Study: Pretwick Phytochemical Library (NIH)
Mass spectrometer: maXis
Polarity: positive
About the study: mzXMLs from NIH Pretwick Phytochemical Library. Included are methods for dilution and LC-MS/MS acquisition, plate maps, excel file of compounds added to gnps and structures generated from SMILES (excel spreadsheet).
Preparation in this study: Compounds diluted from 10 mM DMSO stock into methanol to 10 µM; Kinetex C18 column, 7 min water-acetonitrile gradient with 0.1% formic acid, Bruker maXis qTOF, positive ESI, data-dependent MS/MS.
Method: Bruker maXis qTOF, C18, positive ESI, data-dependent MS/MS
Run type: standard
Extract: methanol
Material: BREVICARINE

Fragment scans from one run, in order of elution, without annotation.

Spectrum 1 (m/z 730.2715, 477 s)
728.7349/26, 728.4978/100, 727.9960/53, 727.5141/58, 671.4355/29, 610.3938/44, 537.3918/29, 371.1565/27, 214.1538/24, 149.1319/32

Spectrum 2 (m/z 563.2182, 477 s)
561.3932/80, 560.3951/100, 503.3365/57, 451.2293/39, 448.2697/56, 276.1198/36, 236.1251/30, 197.0779/72, 179.0708/79, 151.0725/32

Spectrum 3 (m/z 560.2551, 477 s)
558.3755/100, 503.3302/34, 448.2624/64, 446.2492/70, 391.2061/30, 388.2448/44, 276.1191/37, 197.0818/87, 181.1205/46, 179.0718/57

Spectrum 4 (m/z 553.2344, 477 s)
551.6285/100, 551.3541/39, 551.3394/63, 550.6200/43, 520.8242/40, 298.3461/53, 194.0145/42, 179.1071/38, 157.1078/41, 142.9366/41

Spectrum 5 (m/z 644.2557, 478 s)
642.4186/100, 585.4003/56, 584.3901/77, 472.2681/58, 389.1859/65, 283.2620/58, 234.1534/69, 188.1453/54, 137.0094/54, 121.0154/64

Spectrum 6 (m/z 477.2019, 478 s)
475.4525/16, 439.5189/15, 417.3132/15, 366.2025/17, 365.1927/47, 253.0702/16, 193.0426/19, 160.1156/18, 153.0541/100, 116.0507/16

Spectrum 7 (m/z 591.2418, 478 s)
589.4134/87, 547.3798/45, 480.2747/49, 479.2657/71, 367.1375/100, 325.3622/44, 304.0266/45, 258.1994/45, 207.0990/49, 185.7817/48

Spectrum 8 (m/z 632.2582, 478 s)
625.4061/58, 598.3990/100, 593.3130/56, 563.3399/58, 417.2888/56, 248.1259/80, 220.1289/86, 208.1831/65, 168.0408/57, 149.0588/61

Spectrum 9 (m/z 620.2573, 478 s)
579.3345/36, 578.3410/20, 577.3311/82, 538.3950/19, 537.3898/45, 411.1404/27, 409.1492/43, 242.9595/46, 240.9585/100, 168.9363/29

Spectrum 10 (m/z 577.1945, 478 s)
573.4321/38, 413.1482/48, 411.1397/41, 409.1424/100, 405.2013/37, 242.9564/47, 241.9614/41, 240.9555/34, 222.9434/44, 168.9398/38

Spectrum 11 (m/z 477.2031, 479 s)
366.1957/29, 365.1971/31, 335.1529/14, 283.2069/18, 253.0680/46, 193.0511/16, 171.0661/26, 155.0591/31, 153.0549/100, 128.1523/13

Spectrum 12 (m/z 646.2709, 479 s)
644.4108/23, 586.4096/100, 474.2803/39, 280.1524/34, 262.1421/31, 234.1523/45, 223.0960/40, 205.0849/26, 189.1252/23, 177.0896/23

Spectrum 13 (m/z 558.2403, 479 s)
500.3699/100, 449.2776/33, 448.2654/87, 447.2499/46, 446.2546/45, 388.2430/38, 334.1234/38, 254.1416/63, 234.1092/31, 190.1235/29

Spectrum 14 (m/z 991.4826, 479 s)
539.3892/4, 538.3973/9, 537.3910/26, 478.3196/35, 477.3175/100, 474.1088/6, 473.1057/8, 365.1929/10, 153.0553/5

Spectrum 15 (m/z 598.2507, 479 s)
596.3521/55, 596.2549/60, 595.3688/71, 537.4093/100, 507.3217/55, 267.0820/62, 225.1118/59, 209.0139/63, 179.0007/56, 122.0666/57

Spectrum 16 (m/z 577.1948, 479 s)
575.4473/39, 575.4120/39, 575.3677/44, 465.2425/48, 411.1458/58, 409.1499/45, 242.9559/100, 240.9626/73, 222.9533/36, 168.9362/80

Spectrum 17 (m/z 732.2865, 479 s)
730.4875/63, 729.0123/67, 728.4722/60, 672.4354/78, 440.2785/100, 304.1504/67, 289.1594/62, 288.1855/59, 226.9550/66, 202.1598/58

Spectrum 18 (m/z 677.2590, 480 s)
675.5252/35, 675.4781/82, 618.3903/46, 538.3976/38, 537.3907/100, 524.3506/33, 505.2787/67, 420.0175/33, 283.0998/34, 279.0833/33

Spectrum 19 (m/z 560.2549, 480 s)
558.3841/45, 501.3765/39, 500.3703/100, 448.2650/73, 388.2440/62, 236.1288/58, 234.1104/50, 197.0799/48, 190.1218/43, 162.1275/52

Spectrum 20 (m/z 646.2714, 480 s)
644.4109/44, 586.4062/100, 537.3976/46, 526.3818/50, 474.2787/84, 396.2639/46, 280.1561/53, 262.1443/68, 244.1290/47, 234.1477/47

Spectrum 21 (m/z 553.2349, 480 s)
551.6293/60, 550.6318/100, 550.2217/25, 485.0484/28, 299.3510/26, 252.1222/44, 236.1227/45, 234.1228/26, 208.1300/26, 141.0491/30

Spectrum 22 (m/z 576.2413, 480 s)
574.4326/31, 445.2880/28, 242.9537/29, 241.9603/38, 240.9562/100, 236.1706/24, 191.9219/29, 186.9541/32, 102.0672/27, 95.9292/27

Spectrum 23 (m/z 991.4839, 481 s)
538.3914/4, 537.3947/13, 479.3237/8, 478.3198/35, 477.3181/100, 417.2977/5, 365.1953/5, 171.0647/7, 153.0546/12

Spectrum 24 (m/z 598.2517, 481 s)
596.4089/100, 505.3551/57, 376.2101/58, 329.2370/60, 298.0017/57, 281.1144/53, 197.0125/54, 180.9740/53, 162.9412/59, 134.0841/67

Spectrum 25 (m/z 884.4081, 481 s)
825.6018/30, 600.3596/28, 537.3960/100, 473.1038/39, 374.1537/53, 372.1747/32, 371.1663/40, 328.1520/56, 284.1623/38, 145.0648/37

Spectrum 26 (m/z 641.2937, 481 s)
639.3937/24, 585.3998/19, 584.4005/24, 478.3185/29, 477.3137/100, 373.3012/21, 283.2679/22, 153.0616/23, 137.0070/18, 121.0112/25

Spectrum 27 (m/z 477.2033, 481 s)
417.2985/15, 365.1942/24, 305.1725/19, 253.0677/9, 172.0679/9, 171.0645/43, 154.0580/17, 153.0540/100, 135.0447/24, 125.0597/32

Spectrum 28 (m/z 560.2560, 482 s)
558.3718/42, 500.3704/100, 448.2658/66, 388.2436/63, 305.1696/26, 252.1208/22, 236.1304/54, 197.0768/30, 190.1205/23, 162.1277/32

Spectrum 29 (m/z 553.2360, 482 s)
551.6196/88, 551.4294/53, 550.6259/100, 487.3036/55, 443.3034/72, 391.2806/68, 366.3582/56, 279.1489/52, 254.1374/76, 153.0484/52

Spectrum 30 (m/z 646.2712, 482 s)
644.4161/42, 642.9290/45, 586.4059/44, 537.4001/97, 474.2928/68, 280.1506/47, 262.1424/100, 217.1657/40, 160.1283/48, 121.0151/75

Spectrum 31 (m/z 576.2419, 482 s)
574.3925/35, 573.4430/24, 573.3956/52, 411.1414/27, 409.1372/56, 240.9574/100, 209.1031/25, 124.0847/24, 122.9387/27, 122.0930/63

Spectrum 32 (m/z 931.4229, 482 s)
538.4064/8, 537.3892/7, 479.3274/9, 478.9789/5, 478.3205/33, 477.3169/100, 417.2986/6, 214.1524/5, 171.0640/6, 153.0566/18

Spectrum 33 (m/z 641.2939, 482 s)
576.3817/25, 478.3100/23, 477.3141/100, 365.1986/23, 335.2006/45, 317.1875/51, 262.1804/24, 153.0547/22, 148.1177/22, 137.0057/42

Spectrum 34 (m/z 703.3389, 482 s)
591.4017/94, 538.3702/66, 537.3871/100, 479.2605/94, 477.3947/65, 459.6726/66, 456.4227/66, 279.0990/68, 184.8877/59, 158.9443/67

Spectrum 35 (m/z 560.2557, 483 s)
501.3621/30, 500.3652/44, 448.2663/100, 388.2431/85, 336.1426/29, 254.1399/29, 236.1278/72, 216.0964/38, 190.1194/75, 179.0741/24

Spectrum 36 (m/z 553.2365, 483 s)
551.6343/56, 551.3426/34, 550.6204/100, 430.2924/24, 392.2868/50, 391.2790/66, 373.7775/24, 309.2576/24, 302.2143/28, 236.1243/46

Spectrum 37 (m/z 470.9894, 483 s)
362.2234/12, 360.2126/10, 288.0366/10, 210.9864/11, 208.0768/10, 172.1147/100, 135.0003/9, 125.0598/12, 118.0476/9, 116.0537/48

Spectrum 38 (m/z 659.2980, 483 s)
600.4460/48, 599.4395/100, 465.3306/40, 418.2486/39, 417.2701/41, 353.2044/44, 334.1201/61, 333.1399/52, 269.1467/48, 223.1460/52

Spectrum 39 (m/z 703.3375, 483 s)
699.5775/55, 670.3683/50, 592.4050/67, 591.3729/100, 537.4020/53, 479.2579/65, 276.1639/51, 163.0755/58, 153.0580/49, 148.0061/63

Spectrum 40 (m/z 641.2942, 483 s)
537.3887/27, 478.3241/41, 477.3170/100, 392.3112/31, 365.2012/35, 283.2617/30, 260.1313/34, 138.0045/31, 137.0088/29, 121.0184/38

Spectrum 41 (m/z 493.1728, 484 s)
490.4230/60, 385.1715/100, 376.0974/46, 357.1595/50, 270.3180/44, 261.1177/60, 259.9355/54, 249.2189/62, 226.9544/77, 207.0589/62

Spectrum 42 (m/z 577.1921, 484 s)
575.3970/60, 574.4294/80, 409.1463/75, 242.9651/69, 240.9598/100, 193.0813/52, 186.9459/78, 184.8956/50, 168.9348/51, 128.0463/51

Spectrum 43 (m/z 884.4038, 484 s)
782.1065/39, 538.3964/52, 537.4047/49, 475.0977/47, 473.1004/38, 471.1241/33, 374.1573/33, 371.1618/100, 226.9488/44, 148.1054/33

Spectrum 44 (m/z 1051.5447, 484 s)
539.3960/11, 538.3964/31, 537.3944/100

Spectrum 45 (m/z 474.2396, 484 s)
365.1936/44, 363.2316/42, 362.2261/100, 250.1061/21, 173.1199/46, 172.1138/84, 171.0001/20, 153.0531/94, 127.0821/21, 116.0514/45

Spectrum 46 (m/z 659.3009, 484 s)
599.4370/100, 577.4563/41, 465.3308/36, 418.2663/41, 417.2585/44, 381.2764/40, 335.2709/47, 333.1404/63, 306.2032/42, 223.1464/42

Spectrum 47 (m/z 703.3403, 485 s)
693.5950/43, 646.3381/43, 603.4833/45, 591.3882/100, 537.3828/48, 479.2649/44, 477.2509/56, 371.1581/48, 158.9668/93, 110.8814/44

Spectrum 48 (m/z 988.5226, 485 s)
538.3954/42, 537.3920/76, 477.3145/58, 475.3583/49, 474.3545/100, 473.1016/44, 472.3353/24, 472.1055/22, 471.0975/46, 172.1137/27

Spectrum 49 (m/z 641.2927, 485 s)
585.3846/69, 579.4193/61, 478.3202/97, 477.3207/100, 417.1968/57, 381.2640/69, 244.1676/61, 142.0458/71, 137.0079/74, 121.0440/60

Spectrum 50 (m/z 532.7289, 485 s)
495.3054/42, 221.1400/31, 206.7612/28, 166.0884/32, 161.0159/30, 160.8543/38, 158.9567/34, 143.0154/100, 117.0185/30, 105.0013/28

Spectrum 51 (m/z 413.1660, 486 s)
411.3463/40, 379.1532/53, 303.1530/56, 302.1483/38, 301.1409/99, 210.0914/40, 190.0131/62, 189.0143/100, 172.1159/52, 171.0049/85

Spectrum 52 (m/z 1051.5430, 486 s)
539.3939/13, 538.3959/33, 537.3940/100

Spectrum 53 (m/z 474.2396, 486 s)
362.2321/31, 361.1871/45, 352.0966/22, 305.1265/28, 286.0442/22, 249.0684/32, 174.1114/22, 172.1121/100, 164.1832/23, 116.0531/53

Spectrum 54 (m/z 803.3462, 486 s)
414.2686/22, 413.2655/100, 301.1404/13

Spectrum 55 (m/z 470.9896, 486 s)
469.3828/21, 362.2212/35, 360.2122/19, 305.1219/22, 249.0675/21, 182.1297/20, 172.1145/100, 153.0525/19, 128.1458/18, 116.0523/51

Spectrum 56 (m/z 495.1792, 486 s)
380.1731/69, 361.2033/91, 309.8147/67, 282.0426/100, 281.8622/71, 221.0839/79, 170.1139/60, 161.0208/71, 142.0625/66, 108.0808/81

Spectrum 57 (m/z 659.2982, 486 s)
599.4229/48, 486.2771/80, 426.2576/40, 310.1646/39, 292.1570/74, 274.1420/48, 269.1521/37, 247.1306/34, 246.1485/100, 228.1376/44

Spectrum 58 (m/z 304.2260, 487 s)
302.2942/45, 301.1707/36, 287.1493/52, 213.2378/51, 212.2383/100, 206.9646/38, 162.9334/47, 142.8511/37, 140.1405/41, 115.9832/6

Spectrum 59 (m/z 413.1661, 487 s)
319.1494/16, 302.1406/37, 301.2534/16, 301.1407/100, 249.2662/17, 189.0131/42, 173.0413/17, 168.9813/17, 142.9962/18, 137.0034/17

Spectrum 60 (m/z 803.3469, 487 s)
415.2710/5, 414.2682/29, 413.2645/100, 302.1411/5, 301.1394/13

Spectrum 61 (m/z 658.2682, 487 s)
599.4044/30, 598.4056/83, 486.2755/50, 314.1387/42, 292.1524/87, 274.1433/65, 246.1470/100, 228.1361/40, 219.1379/36, 201.1274/31

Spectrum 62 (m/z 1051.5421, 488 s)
539.3941/12, 538.3981/30, 537.3926/100

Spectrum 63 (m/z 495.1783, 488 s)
493.3044/100, 477.2075/55, 425.1517/69, 285.8286/61, 270.3083/58, 260.7899/59, 215.7850/68, 158.9577/58, 128.0419/73, 121.0112/52

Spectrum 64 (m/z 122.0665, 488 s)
108.0744/17, 107.0708/22, 106.0665/100

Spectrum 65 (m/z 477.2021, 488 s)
475.3483/55, 454.9142/57, 365.1875/95, 253.0637/66, 227.0148/60, 184.8931/49, 172.1226/100, 153.0557/52, 128.8946/53, 125.0598/58

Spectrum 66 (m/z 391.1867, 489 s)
389.2450/10, 280.1607/12, 279.1560/11, 277.0215/12, 226.9521/12, 167.0390/13, 150.0291/20, 149.0230/100, 148.9958/11, 121.0278/10

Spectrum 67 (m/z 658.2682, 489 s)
599.4061/48, 598.4076/57, 487.2890/30, 486.2770/62, 310.1611/48, 292.1577/69, 274.1393/73, 246.1484/100, 228.1357/57, 201.1283/32

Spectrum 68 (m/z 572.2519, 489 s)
512.3680/59, 460.2672/62, 400.2405/81, 348.1357/37, 288.1180/41, 266.1374/51, 249.1342/38, 248.1268/100, 202.1218/76, 175.1120/39

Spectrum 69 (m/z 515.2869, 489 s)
513.4019/28, 254.0558/21, 243.9440/25, 242.9223/21, 161.0287/24, 144.8778/22, 143.0153/100, 124.0913/21, 115.0228/28, 107.9657/25

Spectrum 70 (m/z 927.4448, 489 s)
925.6382/10, 925.5984/7, 540.4187/6, 540.3872/9, 539.3912/17, 538.3978/42, 537.3917/100, 444.4356/6, 413.2654/8, 305.0932/6

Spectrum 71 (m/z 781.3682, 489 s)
779.5118/14, 414.2657/28, 413.2649/69, 392.2839/43, 391.3377/11, 391.2816/100, 302.1412/12, 301.1386/23, 279.1590/14, 243.9377/11

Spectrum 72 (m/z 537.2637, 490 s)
522.1342/73, 495.3329/77, 495.3019/100, 369.9175/75, 309.7660/67, 298.3455/72, 266.8546/72, 184.8934/68, 173.0678/67, 129.9862/83

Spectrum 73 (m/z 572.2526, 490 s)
513.3709/28, 512.3701/89, 460.2659/83, 400.2466/61, 348.1408/35, 266.1401/42, 248.1281/100, 230.1191/24, 220.1311/23, 202.1230/56

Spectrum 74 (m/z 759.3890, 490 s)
757.7498/5, 757.5103/20, 410.2979/5, 394.2951/9, 392.2844/22, 391.2815/100, 389.3513/5, 305.1108/5, 279.1577/18, 177.0863/5

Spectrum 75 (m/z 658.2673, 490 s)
598.4031/55, 572.3908/38, 486.2797/100, 403.2115/39, 374.1515/60, 293.1592/73, 292.1510/84, 246.1459/59, 228.1384/94, 145.0626/38

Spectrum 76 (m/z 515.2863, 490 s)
485.2897/45, 337.8257/38, 172.1131/47, 163.1496/49, 161.0288/49, 158.9645/40, 145.0217/50, 143.0184/67, 115.0213/100, 106.8676/43

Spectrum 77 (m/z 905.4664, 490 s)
539.4026/13, 538.3964/48, 537.4938/8, 537.3923/100, 536.8297/8, 536.0598/8, 524.8435/9, 482.0638/8, 392.2904/10, 226.9501/20

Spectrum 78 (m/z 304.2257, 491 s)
302.1631/9, 287.1563/8, 221.1137/10, 218.1848/11, 213.2507/17, 212.2386/100, 202.8312/12, 196.0744/9, 136.0688/17, 131.9609/17

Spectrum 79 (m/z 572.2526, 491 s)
512.3733/57, 461.2635/25, 460.2660/63, 400.2444/52, 266.1391/32, 249.1297/27, 248.1270/66, 220.1356/22, 202.1228/100, 175.1132/22

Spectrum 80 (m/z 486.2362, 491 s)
454.2868/13, 380.9693/10, 375.2338/54, 374.2292/100, 319.6976/11, 305.0687/12, 262.1030/23, 216.9198/12, 135.0977/10, 120.1154/12

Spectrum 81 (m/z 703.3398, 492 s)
621.3622/20, 592.3815/30, 591.3821/100, 510.8491/21, 479.2634/78, 462.2600/19, 461.2432/22, 282.9493/22, 263.1547/21, 226.9498/47

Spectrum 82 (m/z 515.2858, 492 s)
447.2935/44, 289.7844/41, 266.7274/33, 242.9163/35, 240.8733/36, 184.8942/44, 175.9439/43, 143.0145/100, 116.0514/58, 115.0183/43

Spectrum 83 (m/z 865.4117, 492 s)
863.6165/85, 862.5933/76, 486.3526/100, 402.2467/75, 392.1483/92, 371.1586/76, 352.8665/80, 337.1601/85, 177.0014/78, 174.9395/88

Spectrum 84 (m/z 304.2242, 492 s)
286.1622/19, 286.1151/23, 277.1277/20, 274.1242/27, 271.1339/23, 244.0809/17, 233.1159/22, 213.2477/25, 212.2355/100, 102.9780/23

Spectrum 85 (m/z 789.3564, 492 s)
729.5187/66, 645.5297/54, 617.3952/75, 299.0608/54, 297.1000/85, 279.0854/100, 251.0923/75, 233.0825/88, 226.9484/69, 118.8970/61

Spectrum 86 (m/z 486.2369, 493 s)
376.2346/12, 375.2319/37, 374.2286/100, 263.1076/19, 262.1042/23, 244.0912/10, 240.7435/8, 209.2500/9, 164.9977/8, 141.1460/9

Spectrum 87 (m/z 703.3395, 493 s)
701.5802/34, 592.3851/100, 591.3838/92, 535.3333/33, 480.2725/30, 479.2604/65, 281.9457/29, 181.0473/32, 168.0643/33, 158.9611/36

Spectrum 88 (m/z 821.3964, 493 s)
819.7597/83, 786.5052/82, 613.7800/78, 464.5672/88, 371.1661/77, 358.1461/92, 226.9423/100, 196.0938/87, 158.9644/82, 158.9318/78

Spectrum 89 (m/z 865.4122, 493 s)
863.5798/94, 797.0222/63, 620.4098/65, 471.0974/71, 358.1273/62, 341.0338/80, 329.2488/65, 307.8422/72, 293.1259/100, 136.9965/74

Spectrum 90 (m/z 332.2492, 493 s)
330.1800/52, 259.1312/39, 249.1474/43, 241.2657/77, 240.2644/100, 210.1290/51, 158.1825/46, 133.0926/45, 131.0046/49, 119.0837/40

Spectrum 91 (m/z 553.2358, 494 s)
551.6266/50, 551.4028/32, 551.3594/41, 550.6275/100, 519.8941/25, 486.3658/42, 355.2646/29, 299.3414/36, 298.3383/34, 169.0849/25

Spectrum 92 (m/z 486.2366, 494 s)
483.3640/27, 426.3345/17, 395.3850/18, 376.2212/17, 375.2241/16, 374.2276/100, 358.1685/18, 262.1032/37, 201.9956/17, 129.9905/18

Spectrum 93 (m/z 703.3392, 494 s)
701.4905/21, 661.4834/15, 592.3836/34, 591.3879/100, 517.3096/23, 481.2682/16, 479.2640/36, 451.2245/16, 158.9600/26, 127.9586/16

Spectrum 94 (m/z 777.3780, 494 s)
775.5167/100, 743.1049/81, 567.4241/87, 435.2776/79, 401.2690/79, 378.8198/89, 226.9429/92, 211.0328/87, 200.2372/78, 147.0851/86

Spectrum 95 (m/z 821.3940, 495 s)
812.4344/66, 413.2819/66, 397.8477/68, 397.2128/71, 365.2009/100, 270.8092/66, 243.9371/69, 233.9094/65, 135.0860/65, 127.1494/72

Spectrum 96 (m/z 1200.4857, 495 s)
1171.8680/86, 936.4102/67, 922.5771/100, 899.6940/62, 789.5775/83, 665.5491/61, 542.9283/62, 259.1758/70, 235.8462/74, 219.1686/68

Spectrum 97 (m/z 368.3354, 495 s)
366.3542/65, 337.1963/80, 324.3242/65, 283.2236/100, 253.1049/60, 227.0779/73, 191.0377/85, 184.8850/77, 137.1036/78, 97.1022/95

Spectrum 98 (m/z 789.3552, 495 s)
787.5302/60, 678.4506/54, 379.9168/45, 279.0880/100, 225.0490/47, 206.0864/51, 187.0733/45, 158.9643/50, 135.0421/46, 108.0847/41

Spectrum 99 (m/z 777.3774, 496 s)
775.8525/67, 775.5386/99, 773.5172/79, 550.2521/63, 389.9008/68, 372.1904/66, 295.1187/61, 230.7787/62, 221.1194/100, 121.1010/73

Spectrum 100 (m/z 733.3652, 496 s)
731.5833/73, 730.5037/73, 371.1685/81, 365.3911/59, 325.2583/67, 206.8987/62, 169.0538/57, 166.1192/57, 164.1194/100, 163.1104/97
